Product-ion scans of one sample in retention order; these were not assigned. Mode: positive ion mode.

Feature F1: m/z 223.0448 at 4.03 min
m/e,rel_int
208.9926,1000
190.9805,693
207.0132,536
169.0117,129
209.9927,121
191.9819,94
151.0000,90
210.9926,74
132.9879,74
196.9546,68

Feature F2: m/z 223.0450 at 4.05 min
m/e,rel_int
208.9926,1000
190.9807,562
207.0133,425
169.0127,92
209.9916,86
196.9554,80
210.9897,80
150.9994,67
191.9805,66
73.0127,65

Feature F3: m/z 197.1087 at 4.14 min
m/e,rel_int
154.0498,1000
70.0300,586
98.0286,414
124.0843,405
169.1110,304
153.0419,268
197.1078,212
132.9320,187
124.9916,167
72.0460,132

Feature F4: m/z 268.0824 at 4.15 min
m/e,rel_int
268.0822,1000
184.0912,875
212.0885,618
185.0945,67
213.0919,54
130.9745,33
156.0570,32
148.9869,21
240.0849,21
196.0906,18

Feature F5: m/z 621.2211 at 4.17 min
m/e,rel_int
322.0939,1000
540.0034,271
323.0972,219
477.9847,99
558.0154,84
475.9886,59
393.9633,57
455.9814,48
415.9647,40
413.9709,37

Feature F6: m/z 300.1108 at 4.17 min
m/e,rel_int
268.0823,1000
212.0885,162
269.0859,125
184.0912,91
286.0940,68
213.0913,25
270.0886,19
185.0943,16
240.0850,11

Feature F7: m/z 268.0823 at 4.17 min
m/e,rel_int
184.0913,1000
268.0823,999
212.0879,717
185.0948,105
213.0912,74
156.0562,55
196.0932,31
240.0853,26
130.9754,26
129.0433,18

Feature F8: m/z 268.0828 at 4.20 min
m/e,rel_int
268.0818,1000
184.0913,854
212.0883,654
185.0953,110
213.0908,57
130.9743,42
156.0558,27
240.0848,26
186.1000,25
196.0922,24

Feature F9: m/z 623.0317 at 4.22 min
m/e,rel_int
540.0038,1000
623.0316,932
477.9843,400
558.0146,338
322.0939,309
475.9884,237
393.9628,235
455.9825,190
413.9701,149
415.9655,128

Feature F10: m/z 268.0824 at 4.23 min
m/e,rel_int
184.0909,1000
268.0814,783
212.0886,632
148.9874,205
130.9756,170
185.0936,133
112.9614,76
194.9981,67
166.9986,61
136.0345,60

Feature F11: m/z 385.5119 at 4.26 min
m/e,rel_int
229.0913,1000
230.0977,813
231.1064,490
130.9750,228
155.9898,194
319.0411,145
148.9892,123
209.0114,117
320.1412,113
108.0153,111

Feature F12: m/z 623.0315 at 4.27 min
m/e,rel_int
540.0037,1000
623.0311,886
477.9845,383
558.0143,316
393.9627,249
475.9891,242
455.9824,208
413.9695,164
331.9433,150
415.9655,147

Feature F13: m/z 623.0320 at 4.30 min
m/e,rel_int
540.0035,1000
623.0313,810
477.9848,383
558.0151,328
393.9628,246
475.9890,234
455.9815,206
413.9702,157
415.9653,138
331.9427,131

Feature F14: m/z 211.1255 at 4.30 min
m/e,rel_int
154.0495,1000
70.0300,638
211.1256,594
138.1015,544
98.0298,429
114.0625,235
86.0642,215
183.1272,203
155.1302,142
153.0429,141

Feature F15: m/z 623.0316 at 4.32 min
m/e,rel_int
540.0036,1000
623.0315,823
477.9848,389
558.0157,338
393.9627,260
475.9888,239
455.9827,204
413.9698,153
415.9654,145
331.9432,137

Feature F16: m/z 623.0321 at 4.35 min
m/e,rel_int
540.0040,1000
623.0322,809
477.9848,417
558.0147,333
393.9633,279
475.9893,263
455.9830,224
413.9698,164
415.9657,136
331.9435,131

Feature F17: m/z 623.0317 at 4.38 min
m/e,rel_int
540.0037,1000
623.0316,843
477.9852,372
558.0151,328
393.9635,250
475.9890,236
455.9821,202
413.9697,155
331.9433,135
415.9661,130

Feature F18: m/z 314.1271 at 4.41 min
m/e,rel_int
268.0824,1000
269.0858,153
212.0883,131
184.0911,63
286.0941,53
270.0886,21
213.0918,20
240.0854,11
185.0944,11

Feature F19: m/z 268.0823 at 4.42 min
m/e,rel_int
268.0822,1000
184.0910,809
212.0883,596
185.0943,94
213.0915,65
196.0924,28
156.0571,28
240.0850,21
168.0584,12
214.0955,8

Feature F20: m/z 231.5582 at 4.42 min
m/e,rel_int
130.9743,1000
184.0909,842
212.0872,664
148.9879,646
181.0764,477
164.9616,352
167.0011,312
112.9634,283
213.0921,249
84.9628,183

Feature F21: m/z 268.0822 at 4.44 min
m/e,rel_int
268.0824,1000
184.0912,906
212.0886,626
185.0945,104
213.0922,68
156.0572,37
196.0923,34
240.0856,21
168.0586,14
182.0757,9

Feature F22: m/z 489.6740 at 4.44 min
m/e,rel_int
342.1070,1000
328.0909,323
333.1022,318
314.0748,131
268.0827,125
489.6735,107
343.1098,103
319.0858,79
329.0937,36
334.1018,33

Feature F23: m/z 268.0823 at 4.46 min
m/e,rel_int
268.0821,1000
184.0911,868
212.0883,624
185.0944,104
213.0918,71
156.0571,35
196.0923,32
240.0848,23
168.0584,13
183.0829,10

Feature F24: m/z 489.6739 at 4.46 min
m/e,rel_int
342.1070,1000
328.0908,355
333.1017,320
314.0748,144
268.0821,123
343.1096,114
489.6736,114
319.0857,84
329.0938,42
334.1031,36

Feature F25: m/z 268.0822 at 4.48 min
m/e,rel_int
268.0822,1000
184.0910,922
212.0884,636
185.0945,110
213.0922,64
156.0569,35
196.0925,32
240.0858,19
168.0577,18
130.9750,14

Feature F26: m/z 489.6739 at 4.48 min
m/e,rel_int
342.1072,1000
328.0908,393
333.1021,281
314.0742,156
268.0827,145
343.1106,110
319.0852,72
489.6728,63
329.0948,49
388.1003,40

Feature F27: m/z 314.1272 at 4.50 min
m/e,rel_int
268.0824,1000
212.0883,147
269.0858,137
184.0909,73
286.0941,66
213.0916,18
270.0881,17
185.0942,11
240.0857,10

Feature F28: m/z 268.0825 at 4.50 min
m/e,rel_int
268.0820,1000
184.0910,880
212.0884,605
185.0948,110
213.0908,69
130.9745,44
196.0918,31
148.9880,29
156.0582,27
169.0662,14

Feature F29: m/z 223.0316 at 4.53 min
m/e,rel_int
184.0918,1000
212.0885,752
130.9752,379
166.9993,135
185.0941,131
148.9914,120
98.9442,101
102.9761,86
156.0577,85

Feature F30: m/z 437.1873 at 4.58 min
m/e,rel_int
437.1867,1000
148.9894,118
268.0775,109
130.9748,86
303.1068,66
152.0356,61
391.1390,54

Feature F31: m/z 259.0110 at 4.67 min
m/e,rel_int
130.9751,1000
148.9874,763
98.9452,296
166.9975,219
116.9570,90
100.9597,86
112.9605,78
166.9527,56
184.9683,48
223.0307,42

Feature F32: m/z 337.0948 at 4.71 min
m/e,rel_int
308.0762,1000
130.9740,566
148.9876,506
150.9847,294
177.0662,283

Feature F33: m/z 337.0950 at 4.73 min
m/e,rel_int
130.9742,1000
308.0793,681
335.1563,521
148.9875,490
138.0280,268

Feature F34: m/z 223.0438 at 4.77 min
m/e,rel_int
208.9934,1000
190.9801,694
207.0136,576
148.9887,209
130.9755,172
169.0140,126
208.0142,109
150.9997,105
210.9916,84
209.9969,82

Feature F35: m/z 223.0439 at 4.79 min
m/e,rel_int
208.9937,1000
190.9807,535
207.0132,521
130.9738,204
169.0116,179
210.9913,145
148.9889,135
112.9602,131
192.9797,131
191.9799,91

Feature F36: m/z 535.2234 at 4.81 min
m/e,rel_int
461.1841,1000
462.1879,311
443.1726,301
405.1529,224
479.1952,215
423.1670,137
480.1976,84
463.1788,72
444.1765,71
130.9729,70

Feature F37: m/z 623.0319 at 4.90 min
m/e,rel_int
540.0034,1000
623.0317,794
477.9848,383
558.0146,362
393.9634,271
475.9895,232
455.9826,217
413.9695,160
415.9660,146
331.9435,135

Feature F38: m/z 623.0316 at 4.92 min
m/e,rel_int
540.0034,1000
623.0313,822
477.9847,385
558.0142,339
393.9634,276
475.9886,266
455.9826,231
413.9702,162
331.9433,140
415.9658,136

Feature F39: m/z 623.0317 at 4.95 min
m/e,rel_int
540.0046,1000
623.0322,900
477.9844,402
558.0156,311
475.9891,248
393.9636,235
455.9829,189
415.9666,152
413.9710,147
331.9436,142

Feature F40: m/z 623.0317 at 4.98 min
m/e,rel_int
540.0039,1000
623.0317,930
477.9852,419
558.0150,365
475.9897,260
393.9639,255
455.9823,224
413.9699,166
415.9662,155
331.9433,146

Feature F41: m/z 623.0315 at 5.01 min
m/e,rel_int
540.0035,1000
623.0313,840
477.9851,394
558.0145,302
393.9639,260
475.9889,244
455.9814,200
413.9690,159
415.9652,137
331.9432,133

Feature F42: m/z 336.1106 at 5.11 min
m/e,rel_int
336.1095,1000
308.0788,142
148.9905,103
130.9753,75
178.9477,59
107.0556,53

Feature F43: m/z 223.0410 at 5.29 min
m/e,rel_int
190.9809,1000
207.0139,760
208.9931,618
98.9438,188
150.9972,175
84.9286,165
114.9771,161
214.9678,159

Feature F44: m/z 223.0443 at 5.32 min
m/e,rel_int
208.9925,1000
190.9812,965
207.0129,599
148.9877,251
210.9881,217
192.9758,204
130.9774,192
209.9900,192
191.9810,187

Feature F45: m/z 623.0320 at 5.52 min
m/e,rel_int
540.0037,1000
623.0315,887
477.9854,406
558.0148,328
475.9887,236
393.9636,229
455.9821,181
415.9660,159
413.9710,152
331.9436,123

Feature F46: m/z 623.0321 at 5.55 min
m/e,rel_int
540.0042,1000
623.0316,846
477.9851,409
558.0148,340
393.9634,259
475.9893,243
455.9828,231
413.9704,174
415.9657,170
331.9434,137

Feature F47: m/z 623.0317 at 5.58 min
m/e,rel_int
540.0034,1000
623.0316,842
477.9846,377
558.0143,332
393.9633,264
475.9894,232
455.9824,209
413.9705,177
415.9654,147
331.9436,134

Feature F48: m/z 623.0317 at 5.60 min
m/e,rel_int
540.0035,1000
623.0311,847
477.9852,371
558.0140,336
393.9628,217
475.9891,217
455.9819,212
413.9693,165
415.9661,126
331.9435,123

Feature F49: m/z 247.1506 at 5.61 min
m/e,rel_int
124.0594,1000
120.0534,294
154.0482,131
148.0613,126
98.0287,81
125.0598,63
130.9717,53

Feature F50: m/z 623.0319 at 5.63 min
m/e,rel_int
540.0034,1000
623.0314,937
477.9851,392
558.0142,341
393.9630,239
475.9891,223
455.9833,209
331.9440,145
413.9697,137
415.9655,130

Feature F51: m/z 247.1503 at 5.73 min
m/e,rel_int
124.0594,1000
120.0531,229
148.0637,163
107.0313,135
154.0486,107
165.0895,99
174.1054,58
125.0656,51
98.0311,51

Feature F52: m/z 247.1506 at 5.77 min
m/e,rel_int
124.0592,1000
120.0533,210
125.0601,109
148.0621,103
154.0508,89
70.0302,67
172.0941,55

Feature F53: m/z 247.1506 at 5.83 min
m/e,rel_int
124.0592,1000
148.0620,242
120.0527,186
107.0308,78
154.0492,77
165.0909,60
83.0301,47
86.0611,45

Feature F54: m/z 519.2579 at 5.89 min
m/e,rel_int
519.2569,1000
517.3580,60
363.1688,54

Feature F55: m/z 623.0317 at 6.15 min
m/e,rel_int
540.0035,1000
623.0308,838
477.9851,433
558.0146,301
393.9631,283
475.9882,239
455.9828,213
413.9697,171
415.9653,167
331.9432,124

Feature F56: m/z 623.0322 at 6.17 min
m/e,rel_int
540.0039,1000
623.0322,819
477.9848,373
558.0158,314
393.9633,252
475.9895,242
455.9827,207
415.9659,147
413.9702,134
331.9427,130

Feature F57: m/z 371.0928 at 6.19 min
m/e,rel_int
284.9958,1000
266.9852,520
299.0490,499
268.9647,285
368.4183,256
283.0183,202
303.0062,156
369.4187,148
285.9983,145
73.0131,136

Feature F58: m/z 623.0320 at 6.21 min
m/e,rel_int
540.0035,1000
623.0314,958
477.9850,367
558.0136,331
393.9628,236
475.9886,192
455.9825,187
413.9697,160
415.9658,123
331.9429,122

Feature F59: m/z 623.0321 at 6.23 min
m/e,rel_int
540.0041,1000
623.0312,801
477.9851,369
558.0143,311
475.9893,253
393.9637,249
455.9823,202
413.9696,163
331.9428,147
415.9655,140

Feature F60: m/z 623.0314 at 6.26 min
m/e,rel_int
540.0034,1000
623.0319,813
477.9856,377
558.0159,307
393.9627,259
475.9890,221
455.9825,210
413.9696,148
415.9652,132
331.9441,125

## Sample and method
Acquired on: impact HD
Run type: pooled QC
Dataset: Human Skin Microbiome Isolates
MassIVE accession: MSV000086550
